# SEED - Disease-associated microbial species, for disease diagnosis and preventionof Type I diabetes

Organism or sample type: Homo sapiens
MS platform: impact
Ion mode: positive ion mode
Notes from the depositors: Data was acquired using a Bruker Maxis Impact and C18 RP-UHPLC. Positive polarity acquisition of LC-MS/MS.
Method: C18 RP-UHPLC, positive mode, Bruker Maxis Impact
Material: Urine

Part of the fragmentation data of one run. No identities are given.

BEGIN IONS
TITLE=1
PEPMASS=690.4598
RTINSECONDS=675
667.463 91
667.797 100
668.132 63
668.466 31
668.801 13
669.139 3
END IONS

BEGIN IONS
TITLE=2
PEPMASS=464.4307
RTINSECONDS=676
90.977 2
158.963 5
461.392 3
462.412 17
464.429 100
END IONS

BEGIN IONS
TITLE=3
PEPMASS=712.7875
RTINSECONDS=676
401.235 7
667.462 77
667.796 100
668.132 59
668.465 24
668.796 10
686.811 3
709.498 5
710.003 4
710.151 4
710.487 6
710.739 5
710.818 37
711.152 43
END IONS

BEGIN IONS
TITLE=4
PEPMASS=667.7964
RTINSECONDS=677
666.787 1
667.126 1
667.462 89
667.629 1
667.797 100
668.131 68
END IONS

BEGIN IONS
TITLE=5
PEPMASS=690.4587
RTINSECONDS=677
667.463 89
667.797 100
668.132 64
668.466 34
668.800 12
669.135 4
687.142 3
687.451 9
END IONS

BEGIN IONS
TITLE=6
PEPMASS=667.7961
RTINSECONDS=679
667.122 1
667.462 90
667.796 100
668.131 67
END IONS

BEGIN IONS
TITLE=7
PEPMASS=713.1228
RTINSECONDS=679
667.462 97
667.716 5
667.797 100
668.132 60
668.466 24
668.804 12
686.813 5
687.137 8
687.475 6
710.483 8
710.817 47
711.151 56
711.488 36
711.578 20
END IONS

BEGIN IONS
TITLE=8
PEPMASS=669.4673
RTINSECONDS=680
667.461 88
667.796 100
END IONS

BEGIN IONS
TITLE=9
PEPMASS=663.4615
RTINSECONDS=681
380.249 63
389.255 67
409.271 84
438.291 100
438.794 51
447.297 73
467.314 77
467.815 50
495.269 62
496.333 69
505.339 59
551.332 52
661.544 59
663.466 53
END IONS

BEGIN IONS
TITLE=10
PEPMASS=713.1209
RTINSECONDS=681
401.233 5
667.463 100
667.799 98
668.131 53
668.465 33
668.803 12
686.805 9
687.138 11
687.480 8
687.810 4
710.817 66
711.152 59
711.486 48
711.583 37
END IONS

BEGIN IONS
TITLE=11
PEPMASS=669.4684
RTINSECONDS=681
667.462 89
667.796 100
END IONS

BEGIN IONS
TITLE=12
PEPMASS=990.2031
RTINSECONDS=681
226.952 1
667.774 1
795.551 1
988.689 1
990.200 100
END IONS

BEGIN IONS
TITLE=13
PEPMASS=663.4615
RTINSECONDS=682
380.250 58
389.253 65
409.270 85
438.292 100
438.793 50
447.296 76
467.314 81
467.813 53
495.269 69
496.335 76
505.338 44
551.335 59
661.541 59
663.468 52
END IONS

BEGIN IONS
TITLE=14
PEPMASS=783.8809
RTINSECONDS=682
124.087 2
667.466 4
667.792 3
668.132 2
668.469 2
716.531 4
717.531 3
764.199 7
764.537 6
764.870 4
765.203 2
780.208 2
780.296 2
783.882 100
END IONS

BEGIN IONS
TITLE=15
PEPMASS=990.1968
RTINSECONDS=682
117.092 1
226.953 2
667.463 1
988.647 1
990.200 100
END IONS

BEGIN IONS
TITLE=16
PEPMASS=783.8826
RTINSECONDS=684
667.460 2
667.804 2
668.130 3
716.524 3
717.523 2
764.196 6
764.535 5
764.874 3
765.201 2
780.204 2
780.531 2
781.578 1
781.630 2
783.882 100
END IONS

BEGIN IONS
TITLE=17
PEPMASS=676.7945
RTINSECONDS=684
265.964 8
337.107 45
338.108 8
365.139 94
366.141 14
495.270 12
551.329 11
607.398 10
607.469 10
663.455 8
673.463 8
673.542 16
674.551 15
676.794 100
END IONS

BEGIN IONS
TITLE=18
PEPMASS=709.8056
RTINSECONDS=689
365.137 26
366.140 5
667.460 6
667.802 6
668.131 3
686.137 6
686.477 5
686.809 90
687.144 100
687.479 72
687.812 33
688.145 14
706.570 3
707.492 9
END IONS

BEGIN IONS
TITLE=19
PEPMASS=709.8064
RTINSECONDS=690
365.138 17
366.143 4
667.464 3
686.140 3
686.473 2
686.809 92
687.144 100
687.478 70
687.814 31
688.145 11
688.482 5
707.495 7
707.725 2
707.974 2
END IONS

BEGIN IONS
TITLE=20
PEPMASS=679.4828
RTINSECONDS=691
337.106 43
365.138 100
366.142 27
380.248 12
409.272 15
438.289 15
447.294 13
467.314 17
496.331 14
676.557 12
676.794 46
677.126 49
677.464 34
677.800 18
END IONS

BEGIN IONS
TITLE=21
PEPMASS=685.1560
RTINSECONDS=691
380.248 32
389.253 31
409.272 44
438.292 55
438.793 37
447.298 40
467.309 51
505.337 35
621.424 40
667.461 100
667.797 91
679.465 51
681.946 29
683.439 34
END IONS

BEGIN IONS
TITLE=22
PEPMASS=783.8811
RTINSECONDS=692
157.106 1
226.954 1
389.256 1
409.271 1
496.330 1
687.137 1
764.206 1
764.540 1
765.199 1
780.219 1
780.537 2
781.528 1
781.608 1
783.881 100
END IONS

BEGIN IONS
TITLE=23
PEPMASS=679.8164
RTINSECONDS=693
337.106 44
351.228 11
365.139 100
366.142 15
380.248 17
389.251 16
409.269 17
438.292 24
447.297 16
467.314 23
496.334 14
676.792 22
677.129 26
677.465 16
END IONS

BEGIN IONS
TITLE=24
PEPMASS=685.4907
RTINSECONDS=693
380.249 61
389.254 55
409.270 74
438.290 86
447.295 76
467.310 78
496.333 52
505.337 52
621.423 90
667.463 100
667.798 72
679.469 52
681.942 41
683.418 42
END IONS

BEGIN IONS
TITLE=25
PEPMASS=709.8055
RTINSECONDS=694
365.138 8
686.809 84
687.142 100
687.477 65
687.811 32
688.146 11
688.479 3
707.496 3
END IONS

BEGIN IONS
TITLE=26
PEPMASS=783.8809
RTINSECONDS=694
226.952 1
409.266 1
467.316 1
467.811 1
496.332 1
525.354 1
687.146 1
687.477 1
764.193 1
764.534 1
764.869 1
780.207 1
780.534 1
783.882 100
END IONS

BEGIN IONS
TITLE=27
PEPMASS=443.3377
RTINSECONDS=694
129.987 2
158.963 2
179.068 5
259.036 4
277.048 2
315.101 4
333.113 5
389.168 6
440.426 2
441.314 5
443.337 100
END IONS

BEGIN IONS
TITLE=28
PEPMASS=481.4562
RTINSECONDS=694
478.443 12
479.444 11
481.455 100
END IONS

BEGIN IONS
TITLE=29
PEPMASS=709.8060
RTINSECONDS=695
365.137 6
686.809 89
687.143 100
687.477 61
687.811 32
688.145 13
688.485 4
706.489 2
707.494 3
END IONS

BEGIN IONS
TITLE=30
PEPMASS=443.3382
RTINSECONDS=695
129.986 2
179.071 4
259.036 4
287.105 2
315.101 4
333.109 2
337.107 3
371.158 2
389.171 8
441.323 5
441.421 2
443.336 100
END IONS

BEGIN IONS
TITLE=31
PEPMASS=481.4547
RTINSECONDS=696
478.442 16
479.340 2
479.442 16
481.455 100
END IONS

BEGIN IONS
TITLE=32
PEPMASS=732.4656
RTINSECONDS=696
226.953 7
686.808 85
687.144 100
687.478 65
687.813 28
688.148 11
688.478 5
706.145 3
729.502 3
729.749 4
729.990 3
730.164 28
730.496 39
730.831 21
END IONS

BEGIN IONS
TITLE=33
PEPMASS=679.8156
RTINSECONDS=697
117.091 16
337.106 48
351.227 21
365.138 100
366.141 19
380.249 25
389.254 17
409.269 30
438.291 37
438.791 20
447.294 22
467.312 35
496.334 32
525.354 17
END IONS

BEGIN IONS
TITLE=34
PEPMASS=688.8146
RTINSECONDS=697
686.808 85
687.142 100
END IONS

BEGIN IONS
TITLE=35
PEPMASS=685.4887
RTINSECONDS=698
389.254 67
409.270 89
438.289 82
447.295 100
467.311 100
496.335 80
496.835 66
505.339 93
554.375 51
563.377 75
621.422 65
679.466 96
682.141 50
682.566 90
END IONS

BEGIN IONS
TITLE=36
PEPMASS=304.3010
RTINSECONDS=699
80.050 24
304.302 100
END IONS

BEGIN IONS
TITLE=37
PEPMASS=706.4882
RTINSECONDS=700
226.952 3
365.137 6
686.808 99
687.142 100
687.477 57
687.811 25
688.145 8
688.483 3
706.490 14
END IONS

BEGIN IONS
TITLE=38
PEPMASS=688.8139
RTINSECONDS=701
686.807 85
687.142 100
END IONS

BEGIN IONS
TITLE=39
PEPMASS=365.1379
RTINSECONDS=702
90.977 34
105.036 2
158.965 21
161.020 2
226.952 10
243.102 4
363.213 2
365.138 100
END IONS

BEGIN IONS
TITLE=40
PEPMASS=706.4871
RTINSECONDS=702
226.952 4
365.137 7
686.808 97
687.142 100
687.477 52
687.811 23
688.148 7
688.477 2
706.489 30
END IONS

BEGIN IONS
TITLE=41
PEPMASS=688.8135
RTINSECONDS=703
686.807 85
687.142 100
END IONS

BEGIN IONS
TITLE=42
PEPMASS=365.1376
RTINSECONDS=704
90.977 27
158.964 22
161.017 2
226.952 9
243.099 6
363.225 2
365.138 100
END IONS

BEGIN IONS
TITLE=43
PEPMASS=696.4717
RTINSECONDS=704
158.965 5
226.951 6
438.293 5
496.336 4
627.442 4
629.449 5
676.577 7
692.988 8
693.478 13
693.561 6
693.976 5
694.484 5
694.586 9
696.473 100
END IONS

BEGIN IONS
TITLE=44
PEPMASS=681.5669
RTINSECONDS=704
337.106 37
365.138 73
366.141 14
380.249 15
389.252 13
409.269 24
438.291 23
447.295 15
467.311 18
467.812 10
496.333 14
525.352 13
679.463 10
681.569 100
END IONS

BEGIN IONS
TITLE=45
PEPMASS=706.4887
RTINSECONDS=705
226.952 5
365.138 8
686.808 83
687.142 93
687.477 50
687.810 22
688.146 7
688.476 2
706.490 100
END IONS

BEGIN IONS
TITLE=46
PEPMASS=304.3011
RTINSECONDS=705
80.050 13
304.302 100
END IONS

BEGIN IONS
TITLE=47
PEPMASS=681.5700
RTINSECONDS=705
337.106 26
338.110 8
365.137 55
366.141 14
389.252 9
409.270 14
438.290 13
438.797 7
447.295 9
467.314 12
496.334 13
525.355 8
679.464 7
681.568 100
END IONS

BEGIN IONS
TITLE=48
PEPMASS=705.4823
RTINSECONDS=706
158.964 5
226.953 15
362.927 3
365.138 11
366.142 3
686.809 95
687.143 100
687.478 58
687.812 17
688.148 5
705.484 27
END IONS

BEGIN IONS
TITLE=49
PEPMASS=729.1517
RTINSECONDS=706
686.806 57
687.141 49
687.477 31
687.812 17
705.478 15
705.819 11
706.155 89
706.490 100
706.826 69
707.156 31
707.489 16
725.594 79
726.598 57
727.600 20
END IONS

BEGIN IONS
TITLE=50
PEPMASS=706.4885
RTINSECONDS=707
158.964 1
226.951 4
365.137 5
366.143 1
686.808 42
687.142 42
687.477 22
687.810 9
688.144 3
688.480 1
706.490 100
END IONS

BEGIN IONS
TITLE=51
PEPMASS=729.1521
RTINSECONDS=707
686.807 31
687.145 32
687.475 20
687.809 6
705.482 10
705.820 10
706.155 98
706.490 100
706.825 76
707.161 37
707.492 12
725.594 58
726.596 49
727.599 10
END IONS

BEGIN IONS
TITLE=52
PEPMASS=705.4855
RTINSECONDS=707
158.964 7
226.952 20
362.927 4
365.139 16
366.141 3
438.288 2
686.808 88
687.043 2
687.142 100
687.476 56
687.808 18
688.144 5
705.485 33
END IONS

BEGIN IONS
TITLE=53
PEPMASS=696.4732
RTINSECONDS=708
226.954 14
380.249 8
409.271 8
438.287 10
467.311 10
496.335 10
525.359 10
629.458 8
680.811 7
692.978 7
693.482 14
693.568 10
694.570 19
696.475 100
END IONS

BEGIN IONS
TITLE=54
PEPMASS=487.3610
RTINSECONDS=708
158.963 3
217.080 3
485.342 5
487.363 100
END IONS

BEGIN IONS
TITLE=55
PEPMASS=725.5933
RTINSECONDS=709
686.810 3
687.138 4
705.482 4
705.816 6
706.154 100
706.490 94
706.823 55
707.157 22
707.492 8
707.828 2
724.004 7
725.594 66
END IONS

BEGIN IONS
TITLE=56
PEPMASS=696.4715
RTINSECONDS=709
226.952 12
409.270 10
438.296 14
438.795 10
447.298 10
467.310 14
467.816 9
496.336 15
496.836 9
629.455 11
693.491 14
693.567 9
694.572 17
696.471 100
END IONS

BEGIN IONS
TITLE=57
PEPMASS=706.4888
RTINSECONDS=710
226.953 1
365.138 2
686.806 6
687.142 7
687.476 4
687.811 2
706.489 100
END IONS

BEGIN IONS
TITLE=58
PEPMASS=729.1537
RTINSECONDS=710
686.808 6
687.143 5
687.474 4
705.481 3
705.816 4
706.155 94
706.489 100
706.824 77
707.159 38
707.493 11
707.828 5
725.594 28
726.595 21
727.601 7
END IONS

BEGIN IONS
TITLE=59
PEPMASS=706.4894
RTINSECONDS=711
226.952 1
365.138 2
686.807 3
687.140 3
687.476 2
687.808 1
706.489 100
END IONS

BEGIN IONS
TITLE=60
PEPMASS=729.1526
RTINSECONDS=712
686.813 2
687.138 3
705.817 2
706.155 94
706.489 100
706.824 67
707.158 33
707.494 14
707.826 6
725.498 2
725.592 17
726.597 15
727.597 5
END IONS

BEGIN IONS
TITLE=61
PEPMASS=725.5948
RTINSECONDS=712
706.156 91
706.489 100
706.825 61
707.159 27
707.492 10
707.828 3
724.002 2
725.594 25
END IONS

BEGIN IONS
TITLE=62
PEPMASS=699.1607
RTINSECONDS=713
226.951 100
380.245 31
389.252 24
409.269 44
438.291 64
438.791 23
447.296 33
467.313 50
467.812 27
496.335 47
525.354 41
696.135 25
696.472 42
696.805 35
END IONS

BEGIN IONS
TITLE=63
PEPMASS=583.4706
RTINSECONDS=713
158.964 7
226.951 7
243.938 3
301.214 30
302.217 5
327.229 48
328.232 13
580.502 12
580.671 2
581.516 10
583.470 100
END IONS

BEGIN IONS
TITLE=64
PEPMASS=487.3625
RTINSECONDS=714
90.976 3
129.988 2
158.965 4
226.950 4
485.347 9
485.448 2
487.362 100
END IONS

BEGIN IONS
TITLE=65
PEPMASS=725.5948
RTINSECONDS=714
706.154 100
706.489 100
706.824 62
707.157 27
707.495 9
707.828 2
724.000 2
725.592 22
END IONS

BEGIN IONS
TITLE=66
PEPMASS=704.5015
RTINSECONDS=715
158.964 25
226.952 100
362.926 18
365.137 68
409.270 25
438.292 32
447.295 26
467.308 22
467.810 18
525.353 18
621.418 20
679.465 20
686.807 24
687.139 20
END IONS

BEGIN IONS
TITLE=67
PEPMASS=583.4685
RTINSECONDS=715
158.964 11
226.951 27
243.944 9
267.157 5
301.212 63
302.214 7
327.229 100
328.234 25
329.230 4
580.501 23
580.673 8
581.510 21
583.472 95
END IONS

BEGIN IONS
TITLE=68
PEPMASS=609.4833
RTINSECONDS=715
129.987 3
158.964 4
226.952 4
265.958 2
327.228 100
328.233 15
329.237 3
606.431 2
606.525 6
607.398 2
607.486 3
607.526 4
609.486 51
END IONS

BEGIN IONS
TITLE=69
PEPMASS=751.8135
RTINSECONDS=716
683.500 4
703.526 19
704.527 10
706.155 94
706.489 100
706.823 64
707.158 35
707.495 13
707.826 5
749.511 33
749.775 5
749.846 35
750.021 7
750.176 18
END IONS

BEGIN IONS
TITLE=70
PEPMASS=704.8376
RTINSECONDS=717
158.965 17
226.952 100
365.137 59
380.247 19
409.270 17
438.293 31
447.296 19
467.311 25
496.332 18
505.334 18
525.350 22
679.465 23
686.808 20
687.137 17
END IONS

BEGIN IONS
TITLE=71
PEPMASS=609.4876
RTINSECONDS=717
129.988 5
135.003 2
158.964 3
226.952 3
265.962 3
267.162 2
327.228 100
328.231 23
329.234 3
606.523 5
607.490 2
607.527 2
607.913 6
609.485 46
END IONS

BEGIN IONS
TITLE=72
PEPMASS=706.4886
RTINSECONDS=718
365.136 1
706.488 100
END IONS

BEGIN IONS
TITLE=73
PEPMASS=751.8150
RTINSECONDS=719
703.525 27
704.532 14
706.154 93
706.489 100
706.823 60
707.155 30
707.493 10
707.831 5
749.452 5
749.511 24
749.772 6
749.844 33
750.024 5
750.181 24
END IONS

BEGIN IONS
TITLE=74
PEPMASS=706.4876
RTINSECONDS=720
705.960 1
706.154 86
706.488 100
706.822 68
END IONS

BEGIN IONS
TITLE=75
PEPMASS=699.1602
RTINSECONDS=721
226.953 100
351.226 37
380.247 66
389.250 51
409.268 89
409.769 39
438.288 98
438.789 46
447.295 56
467.311 83
467.813 40
496.333 70
525.352 59
554.374 39
END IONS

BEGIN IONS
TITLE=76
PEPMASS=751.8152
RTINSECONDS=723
703.527 45
704.530 22
705.533 5
706.153 99
706.489 100
706.822 58
707.159 36
707.492 16
725.501 12
725.835 24
726.172 15
749.509 22
749.843 25
750.176 20
END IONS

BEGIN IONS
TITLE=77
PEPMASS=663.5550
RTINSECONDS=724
90.979 3
158.965 8
197.974 2
216.924 2
226.953 16
265.963 3
620.438 3
642.118 2
642.425 2
660.566 11
661.407 5
661.572 9
661.904 4
663.555 100
END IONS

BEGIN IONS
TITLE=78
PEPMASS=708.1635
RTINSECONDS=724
706.153 85
706.488 100
END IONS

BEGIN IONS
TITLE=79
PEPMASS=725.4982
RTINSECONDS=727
706.153 100
706.487 100
706.823 59
707.156 27
707.488 10
707.820 2
725.500 46
END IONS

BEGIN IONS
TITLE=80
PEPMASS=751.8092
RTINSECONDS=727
703.524 41
704.533 20
706.154 85
706.489 100
706.822 61
707.156 26
707.487 14
725.498 22
725.836 29
726.169 29
726.502 16
749.510 15
749.845 16
750.180 11
END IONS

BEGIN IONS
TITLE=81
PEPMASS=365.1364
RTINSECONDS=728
90.977 100
158.964 50
226.950 14
365.136 48
END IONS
